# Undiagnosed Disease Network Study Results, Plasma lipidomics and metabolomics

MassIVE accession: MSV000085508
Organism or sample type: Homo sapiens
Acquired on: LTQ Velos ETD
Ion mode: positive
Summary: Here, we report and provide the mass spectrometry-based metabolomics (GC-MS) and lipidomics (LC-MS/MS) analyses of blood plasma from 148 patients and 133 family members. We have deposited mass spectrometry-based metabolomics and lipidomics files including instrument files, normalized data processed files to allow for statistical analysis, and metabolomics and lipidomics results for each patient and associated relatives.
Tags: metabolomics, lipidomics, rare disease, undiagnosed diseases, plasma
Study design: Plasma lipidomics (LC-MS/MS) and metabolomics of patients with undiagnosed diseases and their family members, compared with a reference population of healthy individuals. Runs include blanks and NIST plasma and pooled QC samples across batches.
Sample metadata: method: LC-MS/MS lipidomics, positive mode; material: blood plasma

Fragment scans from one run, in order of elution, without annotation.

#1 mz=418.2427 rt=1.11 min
# Ion m/z	Abundance
127.1357	73
151.1984	64
249.1929	89
275.1213	73
299.1434	68
305.1206	64
321.2159	69
331.3588	123
337.1116	72
345.1950	118
356.4296	70
359.2854	342
360.4378	60
361.2167	89
363.2909	91
373.2174	144
374.2339	83
375.2407	81
383.2391	131
384.2586	204
401.2876	1000
402.2172	623

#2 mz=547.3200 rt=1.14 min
# Ion m/z	Abundance
343.2345	105
357.2873	100
359.2549	104
417.2582	636
427.3240	165
433.3858	108
449.1387	273
459.3435	141
470.3124	197
471.3701	133
472.5257	204
487.2736	305
489.3300	257
494.3473	105
501.3764	107
503.3130	388
511.3914	110
512.3918	513
528.7289	654
529.4822	1000
530.4453	797
538.6497	101

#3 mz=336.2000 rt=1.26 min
# Ion m/z	Abundance
99.1295	146
101.0563	184
115.1407	102
123.1126	166
141.0958	72
157.0892	60
169.1405	58
189.0530	68
190.1544	55
204.1435	85
218.1786	111
222.0621	90
248.1400	95
258.2574	81
272.1302	79
276.2122	220
278.1356	173
290.0566	98
292.1658	67
301.3091	113
318.1809	1000
319.1609	729

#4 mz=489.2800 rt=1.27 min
# Ion m/z	Abundance
137.0580	74
269.1714	72
285.1392	104
297.1575	75
301.0512	79
357.2284	75
359.2926	166
369.2437	167
373.1555	72
385.3946	74
391.2230	153
401.2298	174
429.3354	199
431.3177	106
433.3120	76
443.4597	79
445.2609	141
454.3562	232
471.2525	1000
472.3577	838
477.7518	70
480.8123	915

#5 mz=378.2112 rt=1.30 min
# Ion m/z	Abundance
97.1095	411
99.0732	553
101.1008	275
111.0473	179
113.1196	294
115.1432	319
123.1129	234
125.0404	77
141.1228	291
142.1421	135
151.1458	128
155.1666	123
157.0552	295
159.1597	100
219.0926	84
248.2607	289
315.2168	99
343.2838	166
359.6562	209
360.3349	507
361.1779	819
378.2141	1000

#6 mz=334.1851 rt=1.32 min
# Ion m/z	Abundance
97.0611	298
99.1115	150
101.0777	290
109.1035	157
111.0860	80
113.0835	200
115.0875	207
125.1491	113
139.1161	61
143.0664	59
149.1579	145
157.1066	192
167.2128	146
169.1255	275
171.1130	224
204.1821	126
215.1401	139
260.1822	62
274.2583	81
299.2141	178
316.2145	656
317.1466	1000

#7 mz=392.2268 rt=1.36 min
# Ion m/z	Abundance
97.0764	157
99.1038	250
101.0569	90
109.1335	81
111.1060	104
113.0582	196
115.0960	107
127.1206	73
141.1481	81
149.1187	90
157.1426	212
169.1049	99
171.2137	80
262.2796	87
329.2820	125
332.2906	98
341.1755	75
346.4209	71
356.3465	79
357.2388	315
374.1635	572
375.1978	1000

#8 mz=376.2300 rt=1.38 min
# Ion m/z	Abundance
97.0801	114
99.0478	330
100.9294	68
109.0532	57
111.0327	83
113.0370	87
115.0826	74
123.0604	78
124.9984	47
141.1108	78
157.0458	634
169.0313	89
171.1598	57
246.1490	59
299.1228	83
300.9503	61
313.1992	63
325.1675	46
331.1566	70
341.1446	410
358.3745	297
359.1567	1000

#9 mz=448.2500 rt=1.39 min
# Ion m/z	Abundance
97.0809	132
99.0401	177
109.0538	138
111.1486	96
113.1111	97
115.0687	187
123.0480	102
125.0652	87
139.0950	65
141.1402	119
143.1262	64
156.9781	174
165.2073	65
169.0743	271
204.1463	82
318.2130	271
371.2339	125
403.3488	96
413.1863	279
429.4578	73
430.3477	266
431.2081	1000

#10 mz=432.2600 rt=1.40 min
# Ion m/z	Abundance
113.0401	47
302.2478	57
355.2354	41
369.1367	48
381.2797	48
397.1486	115
415.1440	1000

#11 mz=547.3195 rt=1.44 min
# Ion m/z	Abundance
275.3442	77
357.2127	113
371.3510	92
389.0848	87
417.1817	395
427.1893	138
449.1424	218
453.2211	72
459.2537	158
471.3350	78
473.1414	85
475.3301	83
487.0584	246
489.1997	229
501.3350	105
503.2936	109
511.4099	121
512.2596	258
515.5740	94
528.7006	413
529.3836	1000
530.2375	620

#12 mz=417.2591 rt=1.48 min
# Ion m/z	Abundance
97.1199	62
111.1216	41
113.1299	78
123.1379	101
125.0422	47
141.1378	45
157.0929	92
169.1884	48
288.2419	45
341.1873	124
355.1650	100
358.3379	63
373.2965	116
383.2060	231
400.3685	263
401.2850	1000

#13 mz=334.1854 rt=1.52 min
# Ion m/z	Abundance
97.1343	326
99.1268	143
109.1303	167
111.1087	134
115.0806	228
122.9975	132
149.1702	170
155.1426	116
157.1514	240
167.1060	120
169.1537	169
171.1281	392
187.1925	81
204.1017	120
241.1252	68
271.0574	84
274.1617	243
289.1751	95
298.2971	80
299.2391	225
316.2493	536
317.2434	1000

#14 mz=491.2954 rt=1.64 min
# Ion m/z	Abundance
113.0942	148
123.0809	195
125.1354	67
141.1359	67
153.1491	57
155.1372	70
157.0930	186
169.1964	63
171.1006	95
248.2120	101
345.2524	58
362.3138	322
415.2224	127
417.3581	60
425.3170	71
432.2560	264
441.2991	113
447.4191	94
457.0834	344
473.5131	99
474.4662	1000
475.2700	762

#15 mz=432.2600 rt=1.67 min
# Ion m/z	Abundance
99.0526	49
111.1299	41
113.0887	64
171.1884	41
302.1991	65
355.2527	60
397.2245	159
415.2467	1000
432.2645	73

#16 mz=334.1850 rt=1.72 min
# Ion m/z	Abundance
97.1365	253
99.0324	182
101.0288	312
109.0342	161
113.0720	180
115.1150	182
123.0769	112
125.0658	81
131.0470	108
141.1035	90
149.0512	140
157.0134	121
167.0091	91
169.0562	345
171.2069	275
204.1702	107
257.0141	84
271.1879	67
298.0543	61
299.1070	145
316.1875	500
317.1808	1000

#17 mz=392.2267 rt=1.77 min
# Ion m/z	Abundance
97.0372	206
100.9778	107
109.0865	84
111.0104	121
113.0026	235
115.1264	145
123.1287	166
141.1050	79
148.9881	97
157.1276	208
165.1553	79
169.0675	107
171.1081	116
262.1978	130
315.1907	82
329.1862	116
341.2312	92
357.2168	303
373.2622	141
374.2804	801
375.1563	1000
392.2279	689

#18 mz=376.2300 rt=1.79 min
# Ion m/z	Abundance
99.0495	344
101.1355	46
109.1454	48
111.1084	72
113.0537	81
115.0123	58
125.1470	50
141.1707	51
157.0696	498
169.1849	69
171.1695	41
299.1458	109
313.2771	82
316.2535	50
331.1744	43
341.1833	390
358.4115	258
359.2200	1000

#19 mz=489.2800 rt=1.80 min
# Ion m/z	Abundance
123.0240	90
137.1524	68
259.1274	77
283.0767	164
297.2455	70
359.0152	308
369.1270	191
389.3356	66
390.9497	136
401.2103	147
412.2489	92
415.2054	152
429.1818	316
431.2164	187
443.3854	85
445.3564	118
453.2466	109
454.2537	192
457.2340	76
471.1991	985
472.2430	1000
480.7721	776

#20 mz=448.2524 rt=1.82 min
# Ion m/z	Abundance
97.1199	177
99.0702	183
109.0593	102
111.1241	79
113.0025	146
115.0515	163
123.0424	143
125.1088	73
127.0155	71
141.0931	92
157.0517	174
169.0588	244
187.1520	120
204.1553	136
301.2057	76
318.2282	303
371.2740	139
385.3246	98
403.3427	78
413.1305	414
430.3683	332
431.2588	1000

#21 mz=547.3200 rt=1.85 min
# Ion m/z	Abundance
123.1065	76
269.2143	77
285.1956	82
357.1978	86
374.2102	86
415.1943	87
417.1988	567
427.2149	114
449.1143	161
459.2357	202
470.3069	79
473.3454	78
487.3660	168
489.2722	235
501.4246	75
502.3934	75
503.4056	154
511.0999	86
512.3594	288
529.1974	1000
529.8351	139
530.4391	608

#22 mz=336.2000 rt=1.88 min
# Ion m/z	Abundance
97.1341	101
99.0889	54
101.0955	41
111.0799	43
115.1092	89
123.1406	130
131.1308	43
157.0716	74
204.1405	65
222.1543	71
234.2579	45
248.0005	71
276.2957	105
277.1219	48
278.1879	96
290.2965	113
300.2010	86
301.2124	123
318.1938	1000
319.2163	483

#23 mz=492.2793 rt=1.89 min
# Ion m/z	Abundance
111.0793	93
113.0306	189
115.1204	73
123.0829	162
130.9687	65
139.1317	110
141.0904	71
157.0801	225
171.0708	78
248.1818	70
304.2922	68
319.1714	73
362.1966	453
415.2647	74
425.2552	72
429.3082	108
432.2614	345
441.2724	66
457.1517	347
473.4958	113
474.3734	1000
475.2704	736

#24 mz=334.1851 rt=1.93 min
# Ion m/z	Abundance
97.0862	320
101.1228	376
109.0807	172
111.0704	106
113.1074	218
115.1185	165
131.1727	100
141.1306	107
149.0473	109
157.1171	145
167.2040	190
169.1285	172
171.1794	254
187.1237	72
204.0850	79
215.1789	61
271.1957	64
274.1908	139
289.2224	84
299.1470	169
316.1834	383
317.2274	1000

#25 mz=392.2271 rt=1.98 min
# Ion m/z	Abundance
97.0423	158
99.0631	257
101.1001	108
111.0930	138
113.0596	235
115.1032	165
123.1155	119
124.9979	85
127.0957	71
149.1140	85
157.0218	286
169.1265	115
171.1443	85
262.2304	95
280.1850	96
329.2314	112
332.3877	156
334.3629	69
356.4285	151
357.2433	329
374.2921	650
375.1597	1000

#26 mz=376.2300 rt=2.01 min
# Ion m/z	Abundance
97.0782	105
99.0726	334
109.1414	45
111.1515	59
113.0486	103
115.0893	95
123.1331	78
127.0903	41
141.0989	79
157.0875	490
169.1651	71
171.1151	45
181.1184	50
246.1342	56
299.1440	78
313.2355	40
317.1552	46
331.2348	43
341.1822	419
358.4345	198
359.2128	1000

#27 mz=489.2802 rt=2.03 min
# Ion m/z	Abundance
255.1248	93
283.0741	167
285.1481	82
301.0455	76
316.2023	72
357.2309	81
359.1465	187
391.1122	132
398.8162	73
401.2048	180
411.9197	85
415.1028	138
427.1835	94
429.0503	304
431.2394	263
443.2597	117
445.1838	136
453.1448	128
454.2182	258
471.1431	1000
472.3110	796
480.7885	850

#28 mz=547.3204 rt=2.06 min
# Ion m/z	Abundance
123.1455	69
281.0394	88
343.3497	67
377.1482	73
405.2997	67
415.2086	66
417.2619	370
449.1060	207
459.3499	102
469.4425	65
470.2807	91
471.3782	64
487.2589	246
489.2859	131
501.2451	109
503.3913	85
511.3800	72
512.3255	237
515.4527	92
529.1099	1000
530.2408	656
538.9901	404

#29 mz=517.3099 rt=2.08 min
# Ion m/z	Abundance
123.0466	89
255.1902	146
300.3385	112
311.1501	132
327.2145	136
329.2267	95
385.2595	110
387.0984	246
397.3294	110
419.0457	231
429.3073	188
440.3354	102
441.3285	94
442.2461	87
443.2444	103
457.1171	228
459.0355	169
473.2647	106
482.3026	283
499.2566	1000
500.2983	687
508.9437	104

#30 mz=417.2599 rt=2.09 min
# Ion m/z	Abundance
97.1298	75
99.0794	107
113.0162	65
157.0520	98
169.1725	73
341.1669	116
355.2311	57
358.2389	53
373.2650	62
383.2538	294
400.2251	221
401.1911	1000
409.3224	115

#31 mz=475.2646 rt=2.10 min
# Ion m/z	Abundance
111.0636	41
113.0533	87
123.1176	92
157.0709	65
346.2210	107
355.0352	128
399.2533	82
413.3183	42
441.2638	177
457.4964	71
458.3688	106
459.2943	1000

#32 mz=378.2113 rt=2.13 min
# Ion m/z	Abundance
95.0737	244
97.0618	636
99.0693	744
101.1021	480
109.1272	173
111.1286	350
113.0574	588
115.0444	525
123.1562	420
137.1057	206
139.1289	183
141.0923	419
155.0974	157
157.1102	513
159.1394	162
171.1625	179
217.9717	134
248.2140	448
333.0388	684
343.1473	176
360.2953	936
361.1633	1000

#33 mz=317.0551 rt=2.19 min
# Ion m/z	Abundance
256.9898	52
271.0062	1000
272.1169	56
282.0984	72
289.0797	403
299.0681	948
300.0706	292

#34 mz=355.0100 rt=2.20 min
# Ion m/z	Abundance
123.1322	87
151.1664	49
167.0929	47
197.0836	58
209.1336	81
225.1227	79
227.1121	47
253.2296	76
255.1924	84
267.2506	144
279.1743	50
291.2548	60
293.0974	117
295.1874	320
297.2316	114
299.2502	51
309.2376	416
311.1030	69
319.2445	105
336.3246	123
337.1720	1000
347.2823	52

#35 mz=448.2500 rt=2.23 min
# Ion m/z	Abundance
97.0827	82
99.0090	72
101.1256	44
109.0521	59
113.0930	59
115.0635	83
123.0890	86
141.1261	45
157.0172	77
169.0555	138
318.1618	156
371.2549	63
385.2207	49
403.2852	43
413.2125	188
430.2920	232
431.2016	1000

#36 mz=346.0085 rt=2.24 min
# Ion m/z	Abundance
112.0993	381
168.0342	58
186.0083	64
186.0448	122
199.0163	109
212.0240	150
214.0398	116
217.0267	52
229.9980	87
243.0060	232
258.0293	1000
302.0192	502
346.0090	44

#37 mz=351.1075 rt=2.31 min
# Ion m/z	Abundance
123.0763	101
181.1421	50
191.1646	47
193.1563	78
195.0547	48
237.1644	111
263.2227	74
289.3143	67
291.1677	187
293.2305	155
305.3114	133
307.1000	84
309.2025	52
315.1723	198
323.2257	72
333.2298	1000
334.1904	79

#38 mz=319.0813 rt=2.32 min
# Ion m/z	Abundance
129.1558	41
135.1062	55
151.0494	64
157.1339	115
158.1153	45
163.0360	51
181.2244	54
191.2189	66
203.2433	61
223.1698	51
259.2153	66
261.2083	90
273.2795	91
277.1971	55
283.3322	85
284.1800	77
291.3059	65
301.2012	1000
302.2187	668

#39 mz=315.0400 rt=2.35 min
# Ion m/z	Abundance
187.1492	86
255.1086	143
269.1540	318
279.1609	74
282.9761	1000
287.1002	263
297.1469	723
298.1596	174

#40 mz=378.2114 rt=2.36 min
# Ion m/z	Abundance
96.9908	468
99.0426	785
101.0428	349
111.1184	251
113.0931	377
115.0908	396
123.1176	427
141.0843	267
142.1728	165
155.0213	113
157.1247	525
159.1560	133
171.1536	132
248.2097	357
261.0777	121
315.2289	115
342.3071	185
343.1537	272
354.8198	172
360.1380	944
361.1411	1000
369.3412	861

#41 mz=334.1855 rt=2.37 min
# Ion m/z	Abundance
99.0252	158
101.0326	295
109.0859	145
113.0896	219
115.1057	151
123.1355	133
131.1766	82
141.0895	96
149.0363	177
157.0624	268
167.1333	168
169.1245	216
171.1346	279
204.2074	113
243.0339	84
274.1056	119
288.2141	78
289.2865	91
299.2560	166
316.2264	670
317.1499	1000
325.3948	246

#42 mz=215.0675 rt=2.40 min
# Ion m/z	Abundance
71.0951	74
83.0609	189
96.9967	108
101.0771	245
119.0200	1000
164.9879	112
197.0593	52

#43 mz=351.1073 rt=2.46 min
# Ion m/z	Abundance
123.1301	157
165.2053	51
171.1493	43
177.2185	43
205.0009	43
219.1805	67
233.2317	56
237.2913	54
287.2895	50
291.2420	101
293.0508	267
305.2933	143
309.1732	118
315.3050	74
323.2228	51
333.3029	1000
334.1920	99

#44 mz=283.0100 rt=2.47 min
# Ion m/z	Abundance
89.0835	507
123.1142	79
133.0612	833
177.0971	1000
195.1093	220
221.1715	88
223.2274	48
225.1318	40
237.2598	77
239.1479	145
247.2248	59
265.1615	457
283.0142	748

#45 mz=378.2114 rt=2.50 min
# Ion m/z	Abundance
95.0669	119
97.0893	357
99.0270	562
101.0734	240
111.1216	279
113.0759	326
115.0890	466
118.1437	115
123.1006	184
139.1627	113
141.1037	269
142.0598	112
157.0896	385
171.1730	116
248.1883	498
260.9920	1000
318.2878	116
320.1814	118
327.2466	105
360.1957	644
361.1344	716
369.6681	139

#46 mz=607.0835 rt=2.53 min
# Ion m/z	Abundance
99.0432	99
101.0598	54
113.0584	56
123.0414	217
133.0847	87
137.0569	85
169.9417	54
177.0886	55
193.0837	171
195.0994	83
205.0832	65
209.0792	84
237.1084	92
315.0364	1000
321.1290	61
339.1827	67
363.1745	66
379.1696	86
391.2546	70
463.2044	59
470.4093	54
493.2460	83

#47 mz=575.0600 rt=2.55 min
# Ion m/z	Abundance
283.0068	896
315.0602	1000
445.3498	46
557.2293	83

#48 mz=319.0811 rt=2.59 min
# Ion m/z	Abundance
98.1196	118
99.1048	102
115.1502	130
123.1660	158
161.1358	122
163.1508	101
170.0047	109
175.0471	139
179.1972	144
231.1695	142
243.1875	170
244.2693	102
245.9606	97
259.1290	1000
261.2444	248
273.2303	218
277.2226	102
283.3248	233
284.1213	100
287.2841	157
301.3022	680
302.1997	743

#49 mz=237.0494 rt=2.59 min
# Ion m/z	Abundance
119.0436	83
123.1107	146
177.1528	203
179.0919	191
191.1055	92
195.2444	50
201.1583	68
205.1482	328
209.1584	40
219.1142	1000

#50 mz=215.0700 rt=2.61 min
# Ion m/z	Abundance
71.0463	57
83.0479	167
97.0681	110
101.0088	233
119.0518	1000
165.0237	108
197.0585	61

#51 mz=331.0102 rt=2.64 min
# Ion m/z	Abundance
104.9921	57
132.9870	16
147.0013	13
152.9090	9
173.0193	14
229.9275	10
237.0502	11
248.7546	10
249.1079	22
271.0916	16
275.7102	10
298.9861	19
304.0140	11
331.0102	1000

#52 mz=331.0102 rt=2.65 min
# Ion m/z	Abundance
189.1370	53
217.1056	50
231.1111	48
235.1730	64
247.9247	65
249.1074	508
253.0645	104
263.0987	88
271.2227	156
273.1083	54
285.2022	94
287.1917	106
295.2379	46
299.0102	1000
312.2554	60
313.1637	358

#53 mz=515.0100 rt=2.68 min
# Ion m/z	Abundance
104.9920	251
186.9951	1000
268.9158	85
268.9979	859

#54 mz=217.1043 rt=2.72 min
# Ion m/z	Abundance
111.1216	110
159.2078	87
161.1898	58
171.1602	112
173.1657	1000
175.1960	338
179.1510	50
183.0683	49
185.1462	98
187.2144	70
189.1985	66
199.1951	384
200.0291	56

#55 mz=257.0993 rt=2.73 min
# Ion m/z	Abundance
93.0328	43
149.0665	48
159.1593	189
169.0866	85
173.0841	65
175.0441	1000
179.1975	42
183.1197	85
187.1177	56
188.9681	69
197.1383	81
199.1855	77
211.1687	149
213.1358	110
215.2463	65
221.1340	45
225.1074	106
229.1634	66
239.1463	568
240.0622	88
243.0771	48

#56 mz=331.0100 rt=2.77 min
# Ion m/z	Abundance
103.0126	16
104.9920	74
128.9535	15
132.9871	18
147.0032	20
151.0510	18
161.0183	17
164.9304	18
173.0181	17
183.0619	19
203.1064	86
235.1096	25
237.0492	18
248.9664	26
249.0003	14
249.1079	26
253.1196	46
262.9812	41
271.0912	43
273.1082	19
298.9823	20
331.0102	1000

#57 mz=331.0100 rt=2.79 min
# Ion m/z	Abundance
183.1853	80
189.1317	86
197.0924	72
203.1191	476
227.0999	122
231.1262	116
243.2372	121
249.0329	622
253.0796	282
255.1491	102
256.0782	97
257.1258	88
263.0163	130
271.1754	358
273.0048	228
285.2856	209
287.1924	108
295.1220	83
299.0218	502
312.1299	122
313.1499	1000
314.2537	161

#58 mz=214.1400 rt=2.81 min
# Ion m/z	Abundance
118.9845	107
125.1449	46
129.0721	93
150.1180	200
154.0960	95
156.2008	239
161.1938	63
168.1271	191
170.1613	102
171.1673	628
181.1087	112
185.0122	354
195.1967	102
196.1778	1000
197.1736	759

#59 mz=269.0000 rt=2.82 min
# Ion m/z	Abundance
104.9920	1000
123.0414	52
181.0834	99
186.9118	143
186.9952	291

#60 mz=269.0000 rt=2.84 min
# Ion m/z	Abundance
123.1412	83
169.1559	44
181.1176	157
186.9982	1000
209.1391	54
233.1516	46
251.1765	260
252.2450	46

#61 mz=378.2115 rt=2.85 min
# Ion m/z	Abundance
95.0291	118
97.0599	431
99.0776	638
101.0733	395
111.0935	227
113.0750	461
115.0381	575
123.1076	356
141.1103	359
142.1378	130
157.0747	384
171.1730	150
231.1857	119
248.1783	475
278.2684	129
289.1762	196
290.3445	254
296.1513	157
318.2131	276
343.1819	234
360.2194	895
361.2444	1000

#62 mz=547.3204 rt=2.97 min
# Ion m/z	Abundance
269.1393	125
341.2480	122
343.2260	135
357.1988	104
359.2263	112
417.2361	457
443.4037	110
449.1698	127
459.3000	250
473.3755	96
487.1976	290
489.2914	234
496.4095	121
501.4430	141
503.3479	136
511.3695	97
512.2836	267
515.2900	175
528.6843	216
529.3635	1000
530.2564	850
538.5693	159

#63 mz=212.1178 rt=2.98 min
# Ion m/z	Abundance
148.1481	268
150.1349	41
153.1621	85
154.1967	89
166.1258	94
170.1851	187
176.1247	195
177.1746	43
194.1382	1000
